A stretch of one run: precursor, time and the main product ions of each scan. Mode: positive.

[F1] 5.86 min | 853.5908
152.892/5
264.937/3
282.999/3
350.964/3
354.009/7
354.872/4
356.850/3
421.238/3
457.919/3
465.829/6
565.484/4
582.932/5
590.566/4
594.494/5
671.017/4
779.357/3
792.560/5
806.846/3
849.632/4
850.625/4
851.623/4
853.587/100

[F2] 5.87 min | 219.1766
84.958/7
99.047/6
105.030/11
146.074/7
151.974/7
153.037/7
179.080/6
194.978/7
195.025/15
196.095/10
207.018/10
215.023/6
219.175/100

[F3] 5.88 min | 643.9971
133.082/6
257.957/10
272.914/9
286.988/7
297.110/8
317.067/8
326.803/5
327.017/6
361.817/6
391.944/7
399.248/5
400.908/5
401.328/7
471.121/5
481.992/5
499.983/5
500.790/5
554.784/6
561.117/5
569.971/5
642.376/5
644.006/100

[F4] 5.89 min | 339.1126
95.088/5
198.161/3
211.044/4
252.953/3
269.072/6
279.195/4
293.249/3
299.024/5
309.220/3
337.066/16
337.104/100
337.263/4

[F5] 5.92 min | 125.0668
84.960/100
102.973/62
115.961/35

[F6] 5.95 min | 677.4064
131.089/8
139.111/9
195.061/8
285.909/9
291.263/8
302.837/8
317.142/10
337.105/31
357.280/11
376.860/9
393.971/8
417.229/7
429.030/7
437.893/7
440.805/7
469.313/6
539.514/11
573.360/18
579.126/8
631.406/8
674.513/10
677.410/100

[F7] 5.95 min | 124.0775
102.972/51
107.060/100
112.040/61

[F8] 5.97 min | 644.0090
103.056/11
120.985/6
135.003/8
174.006/6
177.033/8
183.068/7
317.066/20
325.927/8
356.916/12
412.284/7
497.286/8
499.948/7
505.883/9
528.150/9
537.156/7
539.979/7
570.994/6
572.725/6
605.031/13
640.514/7
641.263/6
644.018/100

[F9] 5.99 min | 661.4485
99.079/5
179.014/8
182.178/6
233.064/10
252.919/6
266.037/6
286.928/7
312.265/6
317.068/6
321.241/6
337.112/12
337.205/5
341.925/8
351.206/5
410.099/8
415.195/10
467.768/6
623.156/8
624.168/8
631.831/7
642.338/7
661.449/100

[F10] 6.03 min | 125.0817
83.059/20
84.958/100
85.047/32
106.027/28

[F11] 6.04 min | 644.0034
109.030/7
135.082/5
186.074/4
203.052/6
261.976/7
286.993/5
291.111/5
316.697/6
317.062/11
348.952/5
374.955/6
376.906/5
541.130/4
548.292/5
563.802/5
575.624/5
577.471/4
592.955/5
595.977/5
619.050/7
622.868/6
644.009/100

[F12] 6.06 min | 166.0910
81.041/10
84.957/17
102.971/20
124.061/10
124.087/100
125.072/11
138.092/7
148.086/14
149.084/12

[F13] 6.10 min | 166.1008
84.958/18
102.968/8
124.087/100
125.080/11
140.084/6
143.995/5

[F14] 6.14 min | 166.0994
84.960/33
102.968/4
120.981/5
124.086/51
125.069/7
125.108/8
126.066/5
151.015/6
166.098/100

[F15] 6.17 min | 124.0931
116.969/100

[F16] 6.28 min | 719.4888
91.947/6
117.092/8
219.076/6
243.047/7
245.133/9
247.930/8
299.008/8
301.011/7
320.881/7
321.307/8
341.057/8
385.008/7
409.235/8
489.903/7
616.949/7
681.474/6
687.499/7
688.810/6
697.139/7
711.394/7
717.558/7
719.491/100

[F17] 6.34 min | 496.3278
113.062/6
123.071/6
131.073/6
136.120/6
139.071/9
173.021/6
186.122/7
232.766/7
239.138/6
302.716/8
303.214/6
311.855/6
313.267/18
346.292/9
393.250/10
394.245/6
407.966/6
447.285/8
466.338/8
493.393/6
494.318/6
496.332/100

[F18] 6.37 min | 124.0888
83.057/1
124.087/100

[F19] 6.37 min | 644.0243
85.103/67
97.102/74
120.031/60
177.111/67
242.933/55
253.129/55
266.248/55
269.938/43
270.013/43
281.044/43
315.985/79
316.961/69
324.026/55
331.174/100
351.095/60
367.167/45
463.454/88
508.038/62
513.935/52
563.235/48
626.276/52
641.008/55

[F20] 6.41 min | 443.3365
113.057/7
139.073/7
190.964/5
220.971/10
251.156/7
254.289/6
278.185/8
282.282/6
321.206/5
363.328/7
375.141/4
376.131/7
381.887/7
386.201/6
387.210/5
402.008/5
438.046/6
440.915/9
441.386/4
443.334/100

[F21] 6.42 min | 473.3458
111.083/8
133.082/8
137.101/7
153.837/6
251.030/6
263.079/10
306.832/7
394.112/7
397.249/8
408.217/12
419.229/5
464.316/9
471.083/8
471.224/6
471.258/6
471.291/11
473.347/100

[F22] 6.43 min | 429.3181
85.101/6
116.067/9
149.088/6
158.970/5
185.036/7
193.089/5
226.953/5
229.000/6
263.018/7
305.242/6
314.885/6
316.817/6
321.148/6
328.929/4
351.156/5
351.952/7
363.016/6
400.093/7
408.949/6
427.188/6
427.257/5
429.317/100

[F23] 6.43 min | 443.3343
139.071/5
170.032/5
242.955/5
249.946/3
303.234/6
310.853/5
311.246/6
314.821/4
315.181/4
324.978/6
380.920/4
400.227/6
401.245/5
421.086/6
441.179/6
441.227/11
443.336/100

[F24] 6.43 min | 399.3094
135.001/6
137.055/6
140.068/6
157.102/6
158.996/6
197.134/6
215.020/6
226.022/7
246.153/9
283.280/6
289.887/7
302.188/7
333.172/9
333.959/6
337.122/8
339.102/5
366.997/14
372.129/5
372.250/9
397.182/6
397.292/10
399.312/100

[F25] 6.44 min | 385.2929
217.192/7
219.955/7
242.095/10
281.891/5
286.948/8
300.917/7
342.966/7
347.071/7
383.400/8
385.295/100

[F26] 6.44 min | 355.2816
77.006/6
99.066/4
119.073/5
157.070/4
176.931/4
211.025/4
220.940/8
230.138/5
245.959/4
252.806/5
265.291/8
285.014/4
288.877/4
288.924/9
296.075/4
331.311/11
339.186/6
349.317/7
353.078/6
353.107/4
353.267/4
355.281/100

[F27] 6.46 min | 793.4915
87.044/8
97.019/10
165.015/5
165.092/7
167.148/6
184.075/11
207.014/10
288.923/6
346.161/7
360.858/7
360.915/7
464.174/7
492.131/8
526.831/6
541.041/8
747.502/9
754.010/6
789.523/12
790.572/8
791.528/8
791.584/9
793.487/100

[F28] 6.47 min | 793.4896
80.948/5
128.950/10
152.022/8
159.079/6
177.097/5
184.075/7
203.123/7
272.897/5
278.053/6
381.962/6
538.513/10
571.893/5
631.381/5
659.420/6
693.024/6
731.981/5
747.490/13
759.465/6
764.685/8
789.512/5
790.519/7
793.490/100

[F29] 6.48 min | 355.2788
121.065/6
156.996/11
184.070/10
215.016/6
234.059/8
270.120/10
272.015/8
277.968/5
313.291/7
331.299/10
338.204/6
340.285/6
353.161/15
353.287/6
355.284/100

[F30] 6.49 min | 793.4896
80.946/9
87.043/24
140.067/7
184.074/7
226.955/8
395.935/7
430.519/10
463.982/10
494.293/9
519.948/8
520.906/8
538.533/11
546.233/7
620.762/8
631.794/7
644.056/11
689.444/7
747.491/8
748.471/11
790.498/13
790.541/17
793.492/100

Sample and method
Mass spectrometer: impact
Method: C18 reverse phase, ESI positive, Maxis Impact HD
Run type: blank
Dataset: Malawi Legume Study
Repository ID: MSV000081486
